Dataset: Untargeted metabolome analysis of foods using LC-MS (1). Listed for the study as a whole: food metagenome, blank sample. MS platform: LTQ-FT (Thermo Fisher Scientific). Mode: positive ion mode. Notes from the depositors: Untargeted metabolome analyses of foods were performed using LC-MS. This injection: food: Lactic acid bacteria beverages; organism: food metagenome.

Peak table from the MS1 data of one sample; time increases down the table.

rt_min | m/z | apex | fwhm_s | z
105.17 | 964.821 | 2.4e4 | 18 | -
105.17 | 967.408 | 2.3e4 | 23 | -
105.17 | 614.735 | 2.3e4 | 27 | -
105.17 | 1120.605 | 1.7e4 | 25 | -
105.17 | 561.194 | 1.5e4 | 39 | -
105.17 | 481.133 | 1.4e4 | 30 | -
105.17 | 518.462 | 1.3e4 | 23 | -
105.23 | 677.016 | 1.8e4 | 23 | -
105.23 | 959.676 | 1.4e4 | 37 | -
105.23 | 282.910 | 1.3e4 | 19 | -
105.23 | 1127.635 | 9.9e3 | 28 | -
105.29 | 453.784 | 2.7e4 | 38 | -
105.29 | 324.206 | 1.9e4 | 59 | -
105.29 | 739.488 | 1.3e4 | 21 | -
105.29 | 258.886 | 1.1e4 | 24 | -
105.37 | 596.636 | 2.0e4 | 41 | 1
105.37 | 479.708 | 1.5e4 | 35 | 1
105.37 | 141.958 | 1.1e4 | 29 | -
105.44 | 280.867 | 1.2e4 | 29 | -
105.44 | 497.719 | 1.1e4 | 41 | -
105.44 | 233.982 | 5.6e3 | 54 | -
105.52 | 451.788 | 3.9e3 | 40 | -
105.52 | 839.159 | 3.5e3 | 38 | -
105.70 | 467.836 | 8.7e3 | 87 | -
105.83 | 513.843 | 3.2e3 | 68 | -
